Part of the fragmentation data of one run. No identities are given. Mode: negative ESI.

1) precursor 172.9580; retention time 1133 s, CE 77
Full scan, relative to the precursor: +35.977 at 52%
76.9700 19
154.9477 100
172.9580 8

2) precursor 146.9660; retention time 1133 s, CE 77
61.9884 100

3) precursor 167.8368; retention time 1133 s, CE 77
50.6259 9
54.2526 8
58.1697 8
58.6973 7
88.0483 7
132.8679 100

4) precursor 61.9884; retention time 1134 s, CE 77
45.9935 8
61.9884 100

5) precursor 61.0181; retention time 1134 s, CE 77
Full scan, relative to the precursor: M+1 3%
60.9931 2
61.0181 100

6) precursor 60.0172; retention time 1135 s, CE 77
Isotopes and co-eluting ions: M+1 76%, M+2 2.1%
59.9855 1
60.0173 100

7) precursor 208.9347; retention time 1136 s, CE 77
127.5837 84
134.6913 79
161.8732 89
163.3210 81
176.0343 100

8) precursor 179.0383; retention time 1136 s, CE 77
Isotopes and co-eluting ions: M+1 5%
56.7120 80
148.2410 100
154.8641 87
165.8115 83

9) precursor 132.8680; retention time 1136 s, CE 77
43.0719 8
54.9601 7
65.0146 10
106.0020 9
112.1000 11
124.0652 8
132.8682 100

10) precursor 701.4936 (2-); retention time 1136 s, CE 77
152.9967 25
217.7806 19
255.2338 100
281.2490 87

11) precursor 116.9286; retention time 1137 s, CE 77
99.9260 40
116.9287 100

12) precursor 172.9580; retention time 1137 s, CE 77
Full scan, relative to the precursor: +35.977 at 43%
52.2116 4
53.9291 4
76.9702 26
154.9476 100

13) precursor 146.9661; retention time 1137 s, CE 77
61.9884 100
86.7686 4

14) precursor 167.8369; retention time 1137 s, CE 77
40.2851 8
42.4298 8
44.5475 9
70.3649 8
75.0530 8
85.3976 8
88.8499 8
132.8682 100

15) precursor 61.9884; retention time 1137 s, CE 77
45.9935 7
61.9884 100

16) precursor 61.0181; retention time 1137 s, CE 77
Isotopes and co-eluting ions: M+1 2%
60.9931 1
61.0181 100

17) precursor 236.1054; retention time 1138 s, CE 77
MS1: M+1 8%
91.9917 34
177.0921 40
192.1156 89
236.1056 100

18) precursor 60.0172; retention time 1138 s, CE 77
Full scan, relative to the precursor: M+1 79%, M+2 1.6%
59.9854 1
60.0173 100

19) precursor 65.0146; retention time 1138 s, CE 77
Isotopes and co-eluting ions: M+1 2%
62.1010 1
65.0146 100

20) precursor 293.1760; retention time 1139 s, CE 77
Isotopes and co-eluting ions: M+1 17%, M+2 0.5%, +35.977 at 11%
71.0140 5
96.9604 5
192.1159 6
220.1471 40
221.1548 100
236.1056 63
293.1799 5

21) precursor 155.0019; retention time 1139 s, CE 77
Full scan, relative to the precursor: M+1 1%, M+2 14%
76.9702 100

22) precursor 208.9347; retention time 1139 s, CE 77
55.0836 96
62.0652 100
66.2644 90
114.2317 94
138.6782 92

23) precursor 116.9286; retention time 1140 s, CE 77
47.7373 1
99.9260 32
116.9287 100

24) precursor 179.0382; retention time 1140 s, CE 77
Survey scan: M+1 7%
49.4899 88
49.7236 97
53.1854 97
62.9318 99
75.6087 86
103.3907 100

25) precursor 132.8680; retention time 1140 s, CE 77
59.0892 6
60.8858 7
60.8899 9
90.9370 6
132.8682 100

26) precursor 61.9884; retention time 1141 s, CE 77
45.9935 9
61.9885 100

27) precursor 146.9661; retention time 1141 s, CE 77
61.9885 100

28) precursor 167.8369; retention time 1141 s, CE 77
40.9578 7
43.5608 6
46.1444 7
58.5089 7
69.3171 7
75.5433 7
85.5133 7
120.1828 9
132.8680 100
167.8376 13

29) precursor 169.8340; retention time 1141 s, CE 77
41.9030 6
132.8684 25
134.8657 100
169.8346 14

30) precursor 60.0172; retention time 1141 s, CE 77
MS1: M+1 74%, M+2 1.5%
59.9855 1
60.0173 100

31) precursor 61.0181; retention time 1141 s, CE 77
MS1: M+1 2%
60.9931 1
61.0181 100

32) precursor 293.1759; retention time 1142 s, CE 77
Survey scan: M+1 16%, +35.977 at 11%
71.0141 5
192.1162 6
220.1470 49
221.1547 100
236.1056 65
293.1800 7

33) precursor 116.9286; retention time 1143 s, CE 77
99.9260 34
116.9287 100

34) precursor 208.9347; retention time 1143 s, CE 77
48.0093 100
97.0239 90
168.2026 82
182.9886 97

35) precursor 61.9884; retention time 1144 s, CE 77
45.9935 6
61.9885 100

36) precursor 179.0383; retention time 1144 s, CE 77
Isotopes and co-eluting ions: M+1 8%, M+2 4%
52.2982 80
58.7812 64
76.9700 68
95.5117 100
108.3116 63

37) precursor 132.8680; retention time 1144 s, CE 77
98.7854 8
115.0040 8
132.8681 100

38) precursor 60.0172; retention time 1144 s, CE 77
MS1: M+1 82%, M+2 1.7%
59.9855 1
60.0173 100

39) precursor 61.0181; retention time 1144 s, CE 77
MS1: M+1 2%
60.9932 2
61.0181 100

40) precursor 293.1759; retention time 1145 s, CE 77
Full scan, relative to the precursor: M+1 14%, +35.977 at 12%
71.0139 6
192.1159 5
220.1471 53
221.1548 100
236.1056 70
293.1779 5

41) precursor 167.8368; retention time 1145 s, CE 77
87.9522 7
132.8679 100
167.8374 13

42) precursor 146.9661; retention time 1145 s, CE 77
47.7134 4
61.9884 100

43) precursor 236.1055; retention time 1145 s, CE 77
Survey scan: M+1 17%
116.9286 49
144.9484 33
157.8623 31
177.0925 55
192.1163 79
236.1060 100

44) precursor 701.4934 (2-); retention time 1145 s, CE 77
255.2333 83
272.2324 23
281.2498 100
285.3016 21
526.9888 24

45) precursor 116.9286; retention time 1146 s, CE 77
41.4676 1
99.9259 37
116.9287 100

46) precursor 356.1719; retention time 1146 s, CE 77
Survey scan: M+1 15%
61.9885 100
72.1047 82
158.1145 94
212.9148 91

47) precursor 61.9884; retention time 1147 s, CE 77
45.9935 6
61.9884 100

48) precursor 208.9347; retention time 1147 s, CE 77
49.8597 76
78.8566 71
95.7436 100
95.7573 76
116.8254 72
124.9587 75
160.1534 71
186.8332 86

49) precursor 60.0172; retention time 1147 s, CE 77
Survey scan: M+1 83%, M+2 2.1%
59.0140 1
59.9854 1
60.0173 100

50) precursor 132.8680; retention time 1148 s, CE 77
96.9965 6
106.0417 9
125.0712 6
132.8682 100

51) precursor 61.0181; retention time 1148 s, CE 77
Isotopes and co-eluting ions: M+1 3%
60.9934 2
61.0181 100

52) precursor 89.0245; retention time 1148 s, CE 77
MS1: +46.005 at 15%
43.0190 39
79.4457 25
83.1735 24
89.0248 100

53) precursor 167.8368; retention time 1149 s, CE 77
45.7975 7
47.8380 8
48.4159 8
60.2580 7
64.4062 8
73.8359 7
74.6566 7
132.8680 100
162.0808 7

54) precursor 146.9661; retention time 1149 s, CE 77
45.9936 4
51.0390 4
53.5673 4
61.9885 100

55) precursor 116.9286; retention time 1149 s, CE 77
50.0105 1
99.9260 27
116.9287 100

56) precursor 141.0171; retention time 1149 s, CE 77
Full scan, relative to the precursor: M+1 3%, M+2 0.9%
59.0139 100

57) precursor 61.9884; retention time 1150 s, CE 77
45.9935 7
61.9885 100

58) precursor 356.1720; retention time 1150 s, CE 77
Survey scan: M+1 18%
69.8084 80
101.9209 86
123.2610 100

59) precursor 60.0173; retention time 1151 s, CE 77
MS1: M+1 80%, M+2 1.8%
59.0139 1
59.9854 2
60.0173 100

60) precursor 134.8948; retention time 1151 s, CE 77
44.6698 3
75.7716 3
94.3864 3
99.9258 9
134.8948 100

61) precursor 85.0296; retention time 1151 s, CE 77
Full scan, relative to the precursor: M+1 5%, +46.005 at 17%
63.0528 23
85.0297 100

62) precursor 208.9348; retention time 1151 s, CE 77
49.9702 100
94.1252 84
112.6012 85
176.1254 74

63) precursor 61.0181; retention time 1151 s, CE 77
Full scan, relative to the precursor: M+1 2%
60.9931 2
61.0181 100

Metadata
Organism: Escherichia coli
Mass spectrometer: Thermo Orbitrap Exploris 240
Time: 2 h
Treatment: untreated growth control
Material: bacterial cell pellet
Strain: clinical isolate
This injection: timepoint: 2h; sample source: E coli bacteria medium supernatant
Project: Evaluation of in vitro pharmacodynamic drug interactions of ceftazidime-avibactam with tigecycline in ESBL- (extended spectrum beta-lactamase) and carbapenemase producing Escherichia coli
